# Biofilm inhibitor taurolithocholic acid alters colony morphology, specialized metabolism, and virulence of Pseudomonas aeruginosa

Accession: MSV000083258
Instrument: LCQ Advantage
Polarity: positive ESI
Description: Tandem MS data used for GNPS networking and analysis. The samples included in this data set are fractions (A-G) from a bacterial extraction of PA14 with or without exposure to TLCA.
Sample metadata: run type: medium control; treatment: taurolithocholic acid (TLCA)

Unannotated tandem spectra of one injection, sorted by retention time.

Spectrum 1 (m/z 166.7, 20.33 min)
strong (>30%): 166.8 148.7
medium (5-30%): 152.4 139.0 122.6 120.9 119.8
weak (<5%): 149.6

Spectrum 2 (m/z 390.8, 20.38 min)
strong (>30%): 278.6 166.7 148.9
medium (5-30%): 260.4 112.6
weak (<5%): 162.8

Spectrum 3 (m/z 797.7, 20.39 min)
strong (>30%): 798.1 748.6 737.6 721.9 647.8 589.7 588.6 564.9 510.4 437.8 429.9 325.0 298.5
medium (5-30%): 783.8 779.0 751.0 682.7 621.8 601.9 515.2 426.7 316.3

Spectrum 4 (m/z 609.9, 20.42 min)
strong (>30%): 354.8
medium (5-30%): 609.8 576.7 370.6 298.5 284.6 238.4
weak (<5%): 592.5 386.2 297.1

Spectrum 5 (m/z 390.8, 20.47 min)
strong (>30%): 278.7 166.7 148.9
medium (5-30%): 260.4
weak (<5%): 358.8

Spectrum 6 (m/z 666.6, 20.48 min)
strong (>30%): 666.3
medium (5-30%): 657.6 504.0 478.0 454.2 438.9 408.7 325.8 289.9
weak (<5%): 553.9

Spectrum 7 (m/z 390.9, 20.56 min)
strong (>30%): 278.6 166.6 148.9
medium (5-30%): 260.3 112.5
weak (<5%): 180.7

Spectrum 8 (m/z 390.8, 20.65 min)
strong (>30%): 278.6 166.6 148.9
medium (5-30%): 260.3

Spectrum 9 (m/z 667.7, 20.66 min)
strong (>30%): 522.9
medium (5-30%): 562.9 551.5 492.9

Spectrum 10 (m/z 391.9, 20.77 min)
strong (>30%): 278.6 260.4 148.9
medium (5-30%): 259.4 166.6 112.6

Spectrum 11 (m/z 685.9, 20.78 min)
strong (>30%): 430.8 429.8 428.8
medium (5-30%): 685.8 667.6 461.6 460.2 372.7 360.5 359.5 358.5 356.9 355.9 354.8
weak (<5%): 374.4

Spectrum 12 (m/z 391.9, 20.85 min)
strong (>30%): 278.6 260.4 166.6 148.9
weak (<5%): 279.6 180.6 112.4

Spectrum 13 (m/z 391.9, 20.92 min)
strong (>30%): 278.6 260.4 166.7 148.9
medium (5-30%): 259.5 112.5

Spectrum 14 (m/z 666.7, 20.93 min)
strong (>30%): 544.4 478.5
medium (5-30%): 443.7

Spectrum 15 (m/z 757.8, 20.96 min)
strong (>30%): 502.7 428.7 358.5 298.5
medium (5-30%): 740.7 460.5 440.7 414.7 312.5 297.8 282.5 280.8 266.8
weak (<5%): 370.8 369.1 316.3 284.6 238.3

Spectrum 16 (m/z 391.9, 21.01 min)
strong (>30%): 278.6 260.3 148.8
medium (5-30%): 258.9 166.6 112.5

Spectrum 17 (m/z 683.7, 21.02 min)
strong (>30%): 428.7 358.5
medium (5-30%): 460.1 354.8
weak (<5%): 372.4

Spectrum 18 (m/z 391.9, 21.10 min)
strong (>30%): 278.6 260.3 148.8
medium (5-30%): 166.6 112.3

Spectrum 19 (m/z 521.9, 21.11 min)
strong (>30%): 521.8 409.7 395.7 390.6
medium (5-30%): 512.7 503.8 486.7 453.5 404.9 365.6 351.3 349.1 333.2 300.6 297.7 293.4 285.3 282.7 182.2
weak (<5%): 505.9 502.4 396.9 377.3

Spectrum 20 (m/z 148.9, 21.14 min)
strong (>30%): 148.9
medium (5-30%): 130.1
weak (<5%): 134.3 131.9 116.6 106.8 90.8 72.8 71.9

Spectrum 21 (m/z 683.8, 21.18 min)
strong (>30%): 428.8 358.4
medium (5-30%): 372.5 354.8
weak (<5%): 683.8 298.5

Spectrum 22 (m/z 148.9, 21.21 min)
strong (>30%): 148.8
medium (5-30%): 129.9 116.6
weak (<5%): 133.7 130.9 119.5 107.0 104.9 72.8

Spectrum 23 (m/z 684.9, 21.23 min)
strong (>30%): 429.7 428.8
medium (5-30%): 684.9 666.6 359.4 358.4 354.8
weak (<5%): 444.7 355.8 284.6

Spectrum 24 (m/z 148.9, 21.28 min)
strong (>30%): 148.8
medium (5-30%): 130.7 104.9
weak (<5%): 130.0 129.4 121.9 105.7 72.7

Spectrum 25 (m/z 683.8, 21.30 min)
strong (>30%): 428.7 358.4
medium (5-30%): 683.7 354.8
weak (<5%): 460.4 444.7 284.6

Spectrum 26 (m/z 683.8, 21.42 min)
strong (>30%): 428.7 358.4
medium (5-30%): 460.3 372.4 354.8 298.4
weak (<5%): 683.8 444.7 284.7

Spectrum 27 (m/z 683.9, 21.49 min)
strong (>30%): 428.8
medium (5-30%): 683.7 358.6 357.9 354.8

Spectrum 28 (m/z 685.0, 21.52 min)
strong (>30%): 429.8 428.8
medium (5-30%): 684.8 666.6 460.5 359.4 358.3 354.7
weak (<5%): 372.6

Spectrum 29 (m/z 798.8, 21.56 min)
strong (>30%): 781.2 780.1 739.0 531.1

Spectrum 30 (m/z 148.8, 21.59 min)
strong (>30%): 148.9
medium (5-30%): 116.6 100.6
weak (<5%): 130.7 129.5 121.8 115.7 101.7 85.3 72.6

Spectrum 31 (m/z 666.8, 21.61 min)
strong (>30%): 667.2 570.8 561.4 252.3
medium (5-30%): 648.9 622.1

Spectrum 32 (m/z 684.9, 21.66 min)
strong (>30%): 429.8 428.8
medium (5-30%): 684.9 650.1 444.7 372.0 359.5 358.5 355.8 354.8
weak (<5%): 666.6 298.6

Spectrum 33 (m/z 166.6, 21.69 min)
strong (>30%): 166.8 148.6
medium (5-30%): 134.5 120.7 119.9 110.6 108.7
weak (<5%): 152.8 124.5 69.8

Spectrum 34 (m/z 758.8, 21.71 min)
strong (>30%): 502.7 428.7 298.5
medium (5-30%): 740.6 503.7 429.8 359.5 358.4 354.7 312.6 299.5 297.7 280.9
weak (<5%): 266.7

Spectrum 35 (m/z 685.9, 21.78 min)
strong (>30%): 430.7 429.7 428.8
medium (5-30%): 685.8 667.4 462.5 461.4 460.5 360.5 359.7 358.5 356.7 355.8 354.8
weak (<5%): 446.5 298.4

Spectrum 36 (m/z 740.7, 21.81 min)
strong (>30%): 723.9 615.6 583.1 581.9 581.0 548.4
medium (5-30%): 722.5 261.0

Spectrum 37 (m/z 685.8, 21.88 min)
strong (>30%): 429.8 428.8
medium (5-30%): 684.1 667.6 445.6 430.8 360.4 359.5 358.5 355.8 354.8
weak (<5%): 686.0 372.8 356.6

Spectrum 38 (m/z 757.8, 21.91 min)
strong (>30%): 502.7 428.7 358.4 298.4
medium (5-30%): 636.3 533.7 502.0 414.8 372.9 354.9 342.4 336.4 312.5 280.9 266.6
weak (<5%): 520.7 446.2 386.7 372.1 297.7

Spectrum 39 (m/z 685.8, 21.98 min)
strong (>30%): 430.8 429.8 428.8
medium (5-30%): 686.0 667.5 462.2 372.5 360.6 359.5 358.4 355.8 354.8
weak (<5%): 460.4 374.0 284.7

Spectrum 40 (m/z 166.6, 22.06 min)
strong (>30%): 166.8 148.6
medium (5-30%): 148.0 120.8 119.8
weak (<5%): 164.2 138.7 104.7 97.1 84.7 83.9

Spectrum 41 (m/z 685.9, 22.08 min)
strong (>30%): 430.8 429.8 428.8
medium (5-30%): 685.8 667.6 461.3 372.7 360.5 359.5 358.3 354.8
weak (<5%): 371.9 356.7 299.2

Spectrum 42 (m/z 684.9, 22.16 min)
strong (>30%): 429.8 428.7
medium (5-30%): 684.9 372.5 359.4 358.4 355.7 354.9
weak (<5%): 461.6 444.7

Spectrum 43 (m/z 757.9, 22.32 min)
strong (>30%): 502.7 428.7 298.4
medium (5-30%): 757.6 414.8 358.4 312.5 297.7 280.8 266.7
weak (<5%): 342.2 282.5

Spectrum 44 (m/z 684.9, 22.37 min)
strong (>30%): 429.8 428.7
medium (5-30%): 684.9 359.4 358.4 355.7 354.8
weak (<5%): 444.8 285.0

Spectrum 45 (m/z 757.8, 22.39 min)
strong (>30%): 428.8 298.4
medium (5-30%): 594.0 502.7 414.8 372.6 358.5 357.6 354.8 312.7 297.7 297.1 284.6 280.9 266.8
weak (<5%): 356.5 282.8 264.5

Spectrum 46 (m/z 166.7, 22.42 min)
strong (>30%): 166.8 148.8
medium (5-30%): 165.0 137.4 134.5 122.8 119.8
weak (<5%): 152.5 150.1 138.6 130.4 120.9

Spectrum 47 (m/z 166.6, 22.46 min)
strong (>30%): 166.8
medium (5-30%): 148.7 138.9 134.8 122.9 120.8
weak (<5%): 162.6 153.7 148.1 121.8 110.6 106.3 103.7

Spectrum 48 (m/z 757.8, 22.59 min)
strong (>30%): 502.7 428.8 298.5
medium (5-30%): 695.2 460.2 414.7 358.3 354.7 344.4 312.5 297.8 296.4 282.4 280.8 266.8
weak (<5%): 445.5 440.1 284.7 238.5

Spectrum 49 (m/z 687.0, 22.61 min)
strong (>30%): 430.8 429.8 428.8
medium (5-30%): 686.7 668.6 461.7 460.4 446.8 431.8 361.5 360.5 359.6 359.0 356.8 355.9
weak (<5%): 463.5 387.6 343.6

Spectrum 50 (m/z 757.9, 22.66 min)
strong (>30%): 502.7 428.7 298.4
medium (5-30%): 757.7 534.5 414.6 358.4 354.7 312.5 297.5 282.5 280.8 266.7 238.6
weak (<5%): 460.2

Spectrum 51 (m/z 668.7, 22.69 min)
strong (>30%): 451.6 447.4
medium (5-30%): 640.7 440.1
